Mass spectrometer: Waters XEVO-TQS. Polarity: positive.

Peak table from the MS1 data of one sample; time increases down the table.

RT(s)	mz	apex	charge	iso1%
137	434.671	5.9e6	-	-
137	329.766	5.9e6	-	-
137	286.819	5.8e6	-	-
137	231.070	5.8e6	-	-
137	287.011	5.7e6	-	-
137	288.163	5.5e6	-	-
137	124.374	5.5e6	-	-
137	246.752	5.4e6	-	-
137	436.911	5.3e6	-	-
137	345.448	5.1e6	-	-
137	330.086	5.0e6	-	-
137	344.936	5.0e6	-	-
140	386.283	7.0e6	-	-
140	359.209	6.7e6	-	-
140	359.273	6.7e6	-	-
140	144.600	6.5e6	-	-
140	346.664	5.6e6	-	-
140	303.076	5.6e6	-	-
140	314.533	5.1e6	-	-
150	422.318	5.9e6	-	-
153	367.913	6.4e6	-	-
153	368.105	6.3e6	-	-
153	368.297	5.7e6	-	-
153	367.849	4.8e6	-	-
156	368.169	5.4e6	-	-
156	240.095	4.7e6	-	-
156	334.631	4.0e6	-	-
159	177.754	6.2e6	-	-
159	178.138	5.3e6	-	-
159	178.202	5.2e6	-	-
159	177.946	5.2e6	-	-
159	178.330	3.9e6	-	-
159	178.458	3.7e6	-	-
159	375.914	3.5e6	-	-
159	373.866	3.4e6	-	-
159	201.820	3.1e6	-	-
159	240.415	2.7e6	-	-
163	177.882	7.5e6	-	-
163	178.074	7.0e6	-	-
163	178.010	6.7e6	-	-
163	348.136	6.5e6	-	-
163	348.328	6.1e6	-	-
163	177.818	6.1e6	-	-
163	347.944	5.8e6	-	-
163	348.072	5.8e6	-	-
163	347.880	5.4e6	-	-
163	178.266	5.1e6	-	-
163	347.816	4.9e6	-	-
163	177.690	4.4e6	-	-
163	240.351	3.9e6	-	-
163	346.408	3.5e6	-	-
163	171.034	3.3e6	-	-
166	421.678	7.8e6	-	-
166	348.008	4.9e6	-	-
166	167.001	3.4e6	-	-
166	139.095	3.0e6	-	-
166	164.825	2.3e6	-	-
169	268.257	4.4e6	-	-
169	366.761	3.2e6	-	-
172	268.193	7.7e6	-	-
172	136.791	7.5e6	-	-
172	268.001	7.2e6	-	-
172	267.873	6.6e6	-	-
172	136.727	6.5e6	-	-
172	268.129	6.5e6	-	-
172	267.553	5.5e6	-	-
172	166.617	3.0e6	-	-
172	376.106	3.0e6	-	-
175	267.809	7.6e6	-	-
175	267.617	7.3e6	-	-
175	267.745	6.7e6	-	-
175	267.681	6.1e6	-	-
175	137.111	5.7e6	-	-
175	267.489	4.5e6	-	-
175	423.150	3.7e6	-	-
175	422.446	3.2e6	-	-
175	374.634	2.2e6	-	-
178	422.254	7.8e6	-	-
178	422.958	4.6e6	-	-
178	422.830	4.4e6	-	-
178	422.702	4.4e6	-	-
178	423.022	4.3e6	-	-
178	422.638	3.9e6	-	-
178	165.209	3.5e6	-	-
178	202.332	3.3e6	-	-
178	359.209	3.1e6	-	-
178	422.894	2.9e6	-	-
178	166.873	2.8e6	-	-
178	408.045	2.6e6	-	-
182	421.806	7.1e6	-	-
182	395.308	4.8e6	-	-
182	202.268	3.9e6	-	-
182	202.204	3.5e6	-	-
182	374.762	3.4e6	-	-
182	166.681	3.0e6	-	-
182	492.979	2.0e6	-	-
185	422.062	7.7e6	-	-
185	422.190	7.4e6	-	-
185	421.614	6.7e6	-	-
185	366.953	3.3e6	-	-
